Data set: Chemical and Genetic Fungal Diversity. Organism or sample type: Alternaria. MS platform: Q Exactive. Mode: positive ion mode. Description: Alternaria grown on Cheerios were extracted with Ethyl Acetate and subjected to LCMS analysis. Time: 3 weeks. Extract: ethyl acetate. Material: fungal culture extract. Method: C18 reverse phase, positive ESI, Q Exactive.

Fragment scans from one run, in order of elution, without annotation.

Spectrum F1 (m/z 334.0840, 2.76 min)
139.0728/0.03
151.0723/0.04
158.9736/0.12
176.9840/0.07
252.0306/0.08
257.0803/0.11
270.0418/0.75
271.0444/0.06
288.0525/0.91
289.0551/0.06
293.0576/1.00
294.0628/0.08
311.0682/0.26
334.0861/0.10

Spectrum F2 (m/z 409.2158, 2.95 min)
86.0962/0.04
151.0723/0.31
153.0880/0.16
165.0879/0.73
183.0985/0.18
195.0985/1.00
196.1020/0.05
227.1245/0.21

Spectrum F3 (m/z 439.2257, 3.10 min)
139.0724/0.05
151.0723/0.44
153.0879/0.54
163.0722/1.00
164.0767/0.03
165.0879/0.48
177.0879/0.14
181.0829/0.08
183.0985/0.37
192.0327/0.07
193.0360/0.03
195.0985/0.73
196.1019/0.04
207.0983/0.12
209.1139/0.05
210.0433/0.06
213.1085/0.04
225.1089/0.65
226.1124/0.04
227.1245/0.09
239.1245/0.30
254.0329/0.03
257.1351/0.09
271.1501/0.03
345.1633/0.09
357.1634/0.03
377.1891/0.05
421.2227/0.03

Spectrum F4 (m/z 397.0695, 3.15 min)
56.9651/0.05
120.0442/0.14
139.0724/0.04
151.0726/0.07
162.0545/0.06
174.0210/0.07
192.0328/1.00
193.0361/0.04
210.0434/0.80
211.0462/0.05
212.0215/0.06
230.0335/0.03
233.0599/0.07
236.0225/0.37
254.0331/0.39
255.0362/0.03
259.0378/0.06
277.0495/0.04
301.1513/0.04
309.0901/0.17
321.0368/0.13
327.1001/0.13
339.0470/0.15
353.0801/0.04
355.0593/0.04
369.2016/0.04
378.0967/0.06
397.0650/0.05

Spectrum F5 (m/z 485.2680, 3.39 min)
102.0912/0.04
151.0723/0.45
152.0770/0.04
153.0880/0.21
163.0723/0.96
164.0761/0.06
165.0880/0.23
177.0875/0.11
181.0834/0.05
183.0986/0.25
195.0986/0.32
196.0601/0.06
197.1138/0.05
198.0866/0.08
207.0985/0.16
209.1140/0.19
225.1089/0.09
227.1248/0.12
239.1246/1.00
240.1277/0.06
253.1403/0.04
271.1511/0.13
315.1763/0.04
357.1631/0.10
389.1898/0.09
421.2162/0.07
442.1071/0.04
467.2265/0.05

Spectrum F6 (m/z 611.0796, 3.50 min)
175.0749/0.08
189.0904/0.09
217.0854/0.37
243.0646/0.14
261.0752/0.32
289.0149/0.36
290.0225/0.30
291.0263/0.12
303.0491/0.09
305.0094/0.08
307.0254/0.31
314.9941/0.21
333.0038/0.25
333.0321/0.19
351.0144/0.28
487.0824/0.14
503.0772/0.06
505.0920/0.17
513.0623/0.15
523.1034/0.31
531.0724/0.56
532.0753/0.10
536.0750/0.06
549.0830/1.00
550.0869/0.17
557.0496/0.08
572.0995/0.06
575.0614/0.13

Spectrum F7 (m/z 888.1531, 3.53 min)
217.0852/0.08
261.0751/0.06
276.0069/0.13
289.0132/0.07
290.0227/1.00
291.0262/0.08
305.0083/0.06
307.0245/0.06
308.0331/0.10
331.0488/0.07
333.0044/0.06
351.0150/0.05
448.0960/0.06
476.0908/0.22
504.0852/0.24
505.0919/0.08
518.0645/0.18
522.0961/0.22
523.1028/0.19
531.0723/0.19
536.0751/0.69
537.0778/0.10
548.0765/0.16
549.0828/0.44
554.0850/0.18
566.0858/0.10
567.0825/0.07
593.0712/0.06

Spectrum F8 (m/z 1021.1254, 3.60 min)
217.0855/0.20
243.0646/0.26
289.0151/0.34
307.0255/0.19
314.9936/0.12
333.0043/0.32
351.0149/0.28
487.0853/0.18
503.0376/0.18
513.0623/0.23
530.0639/0.18
531.0728/0.36
549.0847/0.19
557.0508/0.23
574.0537/1.00
575.0590/0.80
576.0623/0.15
592.0590/0.22
593.0705/0.46
594.0756/0.13
618.0423/0.17
619.0481/0.18
637.0601/0.33
655.0714/0.18
680.0414/0.15
681.0464/0.14
699.0609/0.48
700.0644/0.14

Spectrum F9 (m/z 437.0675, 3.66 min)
287.0695/0.10
299.0693/1.00
300.0726/0.12
315.0642/0.10
316.0717/0.32
317.0781/0.10
419.2025/0.11
437.0678/0.47

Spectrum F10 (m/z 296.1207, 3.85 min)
55.0180/0.03
69.0334/0.11
189.0906/0.09
193.0491/0.32
194.0526/0.06
203.1062/0.63
204.1096/0.16
205.0855/0.12
213.0906/0.20
214.0940/0.05
215.1069/0.04
217.0854/0.32
218.0888/0.08
219.1016/0.03
229.0853/0.13
230.0886/0.04
231.1012/0.42
232.1044/0.12
241.0853/0.96
242.0886/0.28
259.0959/1.00
260.0994/0.30
277.1062/0.52
278.1097/0.17
296.1202/0.08

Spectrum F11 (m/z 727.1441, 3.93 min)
201.0905/0.06
213.0910/0.07
215.0699/0.18
229.0855/0.17
239.0696/0.06
257.0804/1.00
258.0834/0.10
273.0742/0.07
275.0908/0.50
287.0696/0.48
288.0749/0.07
293.1015/0.13
315.0645/0.45
316.0716/0.38
317.0793/0.17
340.0716/0.07
343.0417/0.11
347.0362/0.06
371.0361/0.37
373.0510/0.07
389.0460/0.12
399.0306/0.25
401.0463/0.08
405.2239/0.10
406.2274/0.12
417.0416/0.17
435.0524/0.54
436.0545/0.06

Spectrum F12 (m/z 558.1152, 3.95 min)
120.0806/0.04
151.0727/0.05
163.0723/0.10
177.0880/0.11
181.0826/0.04
195.0985/0.04
207.0985/0.13
225.1091/0.04
239.1249/0.05
257.0803/0.08
272.0811/0.06
273.0755/0.05
311.0844/0.04
337.0632/0.21
364.0807/0.06
365.0577/1.00
366.0612/0.10
383.0685/0.40
411.0635/0.52
412.0664/0.06
439.1179/0.08
451.1190/0.05
452.0835/0.06
467.1114/0.12
468.1174/0.06
495.1063/0.12
496.1094/0.07
513.1161/0.06

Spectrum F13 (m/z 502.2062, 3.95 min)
103.0612/0.03
139.0726/0.05
151.0723/0.13
154.0495/0.09
210.1118/0.07
217.0851/0.06
225.0906/0.07
241.0856/0.16
243.0650/0.04
243.1009/0.10
257.0807/0.08
259.0957/0.07
269.0803/0.42
270.0836/0.04
273.0746/0.04
285.0749/0.10
287.0901/0.19
305.1012/1.00
306.1047/0.09
461.2876/0.05
483.2709/0.07
484.2708/0.03
485.1205/0.06

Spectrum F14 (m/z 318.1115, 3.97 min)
119.0853/0.03
123.0438/0.03
133.1009/0.04
148.0753/0.04
161.0957/0.11
179.1062/0.21
236.0576/0.03
254.0690/0.13
255.1375/0.05
272.0799/1.00
273.0802/0.08
283.1321/0.06
290.0904/0.27
295.0957/0.14
301.0695/0.05
301.1425/0.05

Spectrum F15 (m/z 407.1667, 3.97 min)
154.0495/0.07
185.0417/0.04
210.1120/0.05
316.0721/0.04
357.1298/0.10
389.1545/1.00
390.1578/0.13
407.1637/0.65

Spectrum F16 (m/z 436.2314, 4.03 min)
153.0907/0.05
181.0855/0.04
198.1121/1.00
199.1155/0.07
273.0387/0.03
299.0694/0.11
357.2027/0.04
373.1975/0.04
401.1923/0.12
417.1829/0.08
418.1877/0.04
419.2026/0.59

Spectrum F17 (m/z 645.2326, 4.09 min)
336.0031/0.17
345.0161/0.06
374.0554/0.04
392.0654/1.00
393.0685/0.10
448.1279/0.88
449.1306/0.10

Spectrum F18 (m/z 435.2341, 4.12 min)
58.0659/0.09
160.0753/0.05
161.0789/0.04
198.1123/0.02
214.1180/0.02
215.1219/0.02
238.1547/0.02
239.1584/0.02
247.1662/0.04
261.1819/0.06
269.0202/0.03
305.1715/0.05
385.1988/0.02
399.1757/0.07
403.2111/0.06
416.2399/0.02
417.2284/0.51
418.2321/0.07
435.2386/1.00

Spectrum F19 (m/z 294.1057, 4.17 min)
69.0335/0.04
95.0853/0.04
153.0543/0.04
197.0594/0.04
198.0667/0.03
201.0923/0.07
203.1064/0.04
211.0749/0.05
213.0907/0.06
229.0866/0.23
230.0897/0.06
231.1015/0.06
239.0697/0.08
247.0853/0.08
255.0647/0.06
257.0798/1.00
258.0842/0.28
273.0753/0.06
275.0822/0.71
276.0861/0.14

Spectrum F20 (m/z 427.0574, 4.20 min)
95.0490/0.04
113.0595/0.04
243.0644/0.04
245.0804/0.08
273.0739/0.04
297.2205/0.04
317.0099/0.30
318.0128/0.04
326.9923/0.07
330.9891/0.04
335.0205/0.10
340.0253/0.03
345.0047/1.00
346.0080/0.12
348.9996/0.06
358.9841/0.11
363.0153/0.80
364.0185/0.09
368.0207/0.65
369.0237/0.09
384.0865/0.04
386.0310/0.23
409.0470/0.11
427.0577/0.08

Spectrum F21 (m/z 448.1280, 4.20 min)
278.9818/0.05
289.1767/0.04
334.9945/0.04
336.0033/0.25
345.0156/0.12
350.0551/0.05
374.0552/0.06
387.2151/0.03
392.0655/1.00
393.0684/0.14
399.1761/0.03
417.1875/0.15
429.2309/0.07
431.2072/0.09
448.1285/0.52

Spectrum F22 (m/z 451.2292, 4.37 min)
74.0963/0.03
144.0806/0.05
145.0839/0.03
244.1420/0.04
245.1507/0.12
273.0746/0.05
299.0701/0.03
307.0260/0.04
315.1560/0.03
317.1703/0.06
319.1869/0.06
357.2025/0.09
373.1974/0.06
387.1773/0.05
401.1927/0.40
402.1960/0.05
405.1859/0.07
415.1691/0.07
418.1901/0.06
419.2030/0.83
420.2067/0.12
432.2067/0.07
433.1754/0.98
434.1786/0.15
451.2335/1.00

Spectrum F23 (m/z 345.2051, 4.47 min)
81.0697/0.22
87.0439/0.22
95.0489/0.37
95.0853/0.21
97.0646/0.15
105.0697/0.16
107.0853/0.22
109.1009/0.34
119.0853/0.21
120.0805/0.22
121.1009/0.18
123.0437/0.37
133.1008/0.14
141.0543/0.24
145.1008/0.71
147.1165/0.32
157.1007/0.17
159.1164/0.34
185.1320/0.17
187.1477/0.98
201.1633/0.48
213.1270/0.14
221.1151/0.17
229.1580/0.24
231.1374/0.14
309.1839/0.28
327.1948/0.63
345.2079/1.00

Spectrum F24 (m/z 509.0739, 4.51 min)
217.0491/0.12
233.0802/0.07
243.0642/0.09
244.0686/0.04
271.0596/0.06
272.0671/0.11
273.0738/0.10
330.9889/0.03
331.9967/0.04
344.0579/0.04
347.9916/0.12
348.9994/0.04
383.0081/0.06
396.9975/0.09
409.9937/0.03
414.0020/0.04
425.0184/0.03
431.2028/0.03
452.0039/0.04
453.0130/0.73
454.0153/0.08
465.1545/0.03
473.0515/0.06
473.1205/0.04
477.2083/0.07
491.1292/0.03
491.2231/0.06
509.0753/1.00

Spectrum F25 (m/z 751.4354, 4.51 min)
247.1661/0.36
387.2128/1.00
388.2164/0.13

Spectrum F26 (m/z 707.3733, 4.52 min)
247.1662/0.34
248.1697/0.03
343.1506/0.04
387.2130/1.00
388.2165/0.12

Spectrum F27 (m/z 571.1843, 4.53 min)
177.0878/0.05
207.0984/0.05
307.0127/0.56
308.0163/0.04
310.0641/0.10
334.0728/0.04
335.0076/0.34
338.0587/0.04
356.0694/0.33
357.0728/0.05
362.0712/0.04
363.0751/0.14
372.1237/0.04
374.0797/0.40
375.0836/0.07
379.0713/0.04
387.1469/0.05
391.0700/1.00
392.0756/0.21
393.0868/0.04
409.0805/0.08
413.1273/0.05
431.1375/0.49
432.0950/0.09
432.1429/0.07
535.1647/0.05
553.1803/0.04
571.1844/0.71

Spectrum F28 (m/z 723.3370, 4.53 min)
203.1036/0.06
219.0676/0.03
237.0792/0.39
255.0896/0.21
260.0954/0.05
263.1312/0.06
281.1416/0.03
343.1504/0.22
344.1537/0.07
359.1152/0.45
360.1181/0.04
377.1260/1.00
378.1295/0.11
385.1590/0.04
395.1361/0.04
400.1420/0.18
402.1884/0.04
403.1708/0.07
403.2173/0.22
421.1884/0.11
443.2456/0.13
445.0692/0.07
583.2926/0.40
584.2960/0.07
723.3387/0.92

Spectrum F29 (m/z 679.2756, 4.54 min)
123.0437/0.04
139.0573/0.06
161.0956/0.08
179.1062/0.34
237.0792/0.26
255.0899/0.16
255.1361/0.07
259.1322/0.04
273.0750/0.08
283.1320/0.08
301.1425/0.06
315.0310/0.04
319.1530/0.15
343.0260/0.13
343.1501/0.04
359.1147/0.39
360.1180/0.04
377.1259/1.00
378.1295/0.12
395.1365/0.04
400.1419/0.16
499.1619/0.03
539.2303/0.04
679.2759/0.51

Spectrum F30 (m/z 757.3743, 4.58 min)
203.1037/0.06
343.1504/0.19
401.1937/0.04
437.2145/1.00
438.2175/0.16

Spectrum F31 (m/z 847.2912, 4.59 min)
171.1487/0.21
189.1016/0.08
199.1436/0.25
217.0966/0.15
238.1544/0.14
256.1801/0.13
302.1491/0.26
312.1697/0.60
313.1732/0.08
314.0471/0.06
330.1799/0.14
358.0368/0.18
358.2116/0.11
369.0527/0.13
376.0476/0.19
378.0494/0.08
387.0628/0.05
397.1612/0.06
415.0582/0.30
415.1733/0.12
415.2321/1.00
416.2354/0.21
433.0686/0.54
433.1761/0.10
434.0685/0.05
434.1133/0.09
434.2055/0.19
437.2144/0.19

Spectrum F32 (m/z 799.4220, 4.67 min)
403.2088/0.03
437.2145/0.11
438.2174/0.11
439.2297/1.00
440.2331/0.16

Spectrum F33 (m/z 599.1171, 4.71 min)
203.0699/0.03
231.0643/0.03
243.0644/0.06
244.0680/0.03
247.0594/0.03
248.0623/0.02
255.0648/0.05
256.0683/0.05
265.0465/0.19
272.0674/0.02
273.0746/0.04
287.0896/0.04
288.0942/0.03
293.0413/0.35
294.0490/0.53
295.0536/0.05
580.1529/0.12
581.1019/0.78
582.1058/0.13
599.1115/1.00

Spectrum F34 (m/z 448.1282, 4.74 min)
95.0853/0.04
107.0853/0.03
121.0645/0.03
145.1008/0.03
147.1165/0.03
187.1478/0.06
203.1790/0.12
213.1635/0.05
278.9818/0.03
297.2205/0.10
315.2305/0.05
329.0659/0.04
336.0030/0.18
343.2253/0.06
345.0161/0.09
350.0541/0.03
374.0553/0.05
392.0654/0.79
393.0684/0.10
393.2776/0.16
394.2812/0.06
411.2880/1.00
412.2916/0.40
429.1880/0.04
429.2983/0.21
430.3031/0.08
431.2020/0.05
448.1294/0.44

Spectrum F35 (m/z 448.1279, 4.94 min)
278.9816/0.04
287.1998/0.04
334.9947/0.03
336.0030/0.23
345.0161/0.10
350.0549/0.05
374.0547/0.05
392.0652/1.00
393.0682/0.13
397.1609/0.10
398.1643/0.03
411.2875/0.09
412.2904/0.03
415.1712/0.43
416.1747/0.14
429.1862/0.07
429.2975/0.04
431.2012/0.06
448.1288/0.55

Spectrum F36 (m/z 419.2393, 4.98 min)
125.0206/0.01
261.1456/0.01
299.1969/0.01
317.1713/0.01
317.2078/0.03
383.1815/0.01
401.1917/0.11
402.1945/0.02
419.2421/1.00

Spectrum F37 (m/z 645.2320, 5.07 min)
273.0750/0.05
336.0033/0.16
345.0159/0.06
374.0541/0.04
392.0653/1.00
393.0681/0.09
445.0689/0.07
448.1278/0.87
449.1313/0.11

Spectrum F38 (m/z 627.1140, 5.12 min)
191.0698/0.22
215.0698/0.08
217.0492/0.09
219.0648/0.28
229.0493/0.11
235.0596/0.15
243.0645/0.47
244.0707/0.09
247.0416/0.52
259.0414/0.11
261.0752/0.44
263.0561/0.31
271.0595/0.16
272.0673/1.00
273.0215/0.58
273.0746/0.90
275.0364/0.36
289.0726/0.12
291.0314/0.38
301.0155/0.15
303.0312/0.30
305.0457/0.09
305.0652/0.15
487.0822/0.11
545.0886/0.10
563.0980/0.07
573.0833/0.13
591.0947/0.09

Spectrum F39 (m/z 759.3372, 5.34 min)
259.0998/0.16
277.1104/0.43
278.1137/0.04
295.1208/0.14
300.1263/0.07
353.1412/0.06
371.1515/0.03
381.1355/0.05
383.1821/0.04
399.1462/0.30
400.1495/0.04
417.1573/1.00
418.1605/0.14
435.1681/0.08
440.1732/0.22
441.1752/0.04
759.3379/0.50

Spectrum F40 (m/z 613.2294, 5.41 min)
273.0752/0.13
274.0659/0.10
276.0800/0.13
277.0874/0.05
290.0593/0.05
294.0905/0.13
302.0594/0.05
307.0129/0.76
308.0158/0.06
309.0771/0.07
317.1060/0.04
334.0727/0.05
335.0077/0.42
352.1116/0.10
363.0753/0.20
370.1222/0.06
391.0702/1.00
392.0761/0.23
398.1164/0.35
399.1200/0.05
409.0803/0.08
416.1271/0.58
417.1328/0.17
432.0968/0.17
455.1748/0.05
473.1847/0.37
474.1883/0.06
613.2309/0.86

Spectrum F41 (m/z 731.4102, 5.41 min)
163.0361/0.14
229.1557/0.17
245.1506/0.24
369.2025/0.66
370.2059/0.09
385.1973/1.00
386.2007/0.13

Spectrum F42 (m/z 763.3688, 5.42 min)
229.0668/0.06
243.0839/0.04
245.1505/0.06
261.1144/0.09
277.0869/0.10
279.1260/0.86
280.1294/0.08
291.1259/0.04
295.0976/0.05
297.1364/0.34
298.1399/0.03
302.1418/0.13
309.0774/0.13
369.2026/0.08
371.1291/0.04
385.1973/0.20
386.2011/0.04
401.1622/0.46
402.1657/0.06
417.1340/0.20
419.1728/1.00
420.1763/0.15
435.1445/0.07
437.1830/0.04
442.1889/0.28
443.1918/0.05
458.1616/0.04
763.3670/0.60

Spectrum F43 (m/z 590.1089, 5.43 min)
177.0542/0.05
191.0699/0.05
200.0464/0.07
203.0697/0.04
215.0697/1.00
216.0732/0.06
219.0646/0.08
227.0335/0.09
243.0648/0.07
247.0608/0.08
259.0598/0.53
263.0546/0.05
271.0571/0.04
272.0667/0.07
273.0748/0.13
275.0341/0.04
303.0290/0.04
305.0699/0.03
312.0316/0.10
314.0472/0.49
315.0602/0.05
317.0106/0.07
332.0578/0.38
358.0368/0.11
376.0474/0.24
572.0980/0.05
573.0857/0.05
590.1096/0.10

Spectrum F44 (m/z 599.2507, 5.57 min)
119.0855/0.05
243.0633/0.12
244.0677/0.06
272.0647/0.06
273.0752/0.11
288.0521/0.05
307.0128/0.76
308.0142/0.05
334.0724/0.05
335.0077/0.44
363.0752/0.18
364.0805/0.06
374.0683/0.06
384.1368/0.15
391.0703/1.00
392.0770/0.49
393.0815/0.05
402.1475/0.08
409.0802/0.10
429.1947/0.12
432.0962/0.20
433.1017/0.06
459.2048/0.13
460.2102/0.05
569.2449/0.05
581.0869/0.07
581.2410/0.11
599.2520/0.75

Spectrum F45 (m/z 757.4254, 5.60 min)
177.0519/0.23
229.1558/0.12
243.1351/0.19
383.2184/0.22
384.2216/0.03
397.1975/1.00
398.2008/0.15

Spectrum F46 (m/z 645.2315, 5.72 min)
336.0033/0.18
345.0159/0.07
374.0548/0.05
392.0654/1.00
393.0680/0.09
448.1279/0.83
449.1306/0.10

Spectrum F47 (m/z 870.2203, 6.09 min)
191.0335/0.13
191.0698/0.25
202.0619/0.10
217.0489/0.12
219.0646/0.09
229.0488/0.07
243.0646/0.35
246.0514/0.12
255.0646/0.17
257.0439/0.53
271.0598/0.10
273.0404/0.08
273.0751/1.00
274.0782/0.08
275.0544/0.30
283.0594/0.06
445.1271/0.09
455.1118/0.07
471.1067/0.17
473.1230/0.10
489.1186/0.17
499.1004/0.11
501.1173/0.10
527.0956/0.21
528.1022/0.07
529.1118/0.07
545.1066/0.68
546.1100/0.13

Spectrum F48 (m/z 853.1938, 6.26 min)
173.0593/0.06
191.0699/0.16
201.0538/0.05
202.0620/0.08
217.0490/0.15
219.0648/0.10
229.0489/0.08
231.0643/0.06
243.0647/0.34
246.0516/0.11
255.0646/0.19
257.0439/0.70
258.0475/0.06
271.0595/0.10
273.0752/1.00
274.0784/0.09
275.0546/0.36
283.0598/0.11
445.1276/0.10
455.1110/0.06
471.1070/0.10
473.1223/0.15
489.1166/0.10
499.1023/0.08
517.1138/0.06
527.0967/0.12
545.1071/0.37
546.1113/0.07

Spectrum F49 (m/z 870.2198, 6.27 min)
173.0593/0.07
191.0699/0.30
201.0540/0.06
202.0621/0.13
217.0490/0.16
219.0647/0.12
229.0487/0.08
243.0646/0.42
246.0517/0.14
247.0592/0.08
255.0646/0.19
257.0439/0.80
271.0595/0.12
273.0402/0.07
273.0751/1.00
274.0783/0.08
275.0545/0.39
283.0593/0.11
445.1276/0.14
455.1109/0.08
471.1061/0.18
473.1220/0.17
489.1166/0.16
499.1017/0.11
517.1122/0.07
527.0955/0.20
545.1067/0.72
546.1102/0.09

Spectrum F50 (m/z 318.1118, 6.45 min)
60.0445/0.21
69.0698/0.04
81.0698/0.03
95.0852/0.04
109.1011/0.03
119.0851/0.03
121.0644/0.04
133.1009/0.03
145.1015/0.03
236.0575/0.04
254.0691/0.12
272.0801/1.00
273.0835/0.06
277.0689/0.03
277.0863/0.04
278.1746/0.19
282.2782/0.04
290.0906/0.28
295.0957/0.35
300.2888/0.05
313.1068/0.04
318.1136/0.06

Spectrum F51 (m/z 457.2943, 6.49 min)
69.0698/0.80
81.0698/0.44
83.0853/0.27
85.0646/0.18
93.0698/0.27
95.0854/0.46
97.0646/0.35
105.0695/0.19
107.0853/0.61
109.0645/0.21
109.1010/0.33
119.0852/0.76
121.1010/0.29
123.1166/0.31
133.1010/0.45
135.1164/0.24
145.1008/0.22
147.1162/0.37
159.1164/0.23
161.1322/0.48
189.0906/0.17
194.1024/0.20
203.1791/0.94
271.2052/0.20
415.3190/0.25
421.2738/0.26
439.2814/0.46
457.2903/1.00
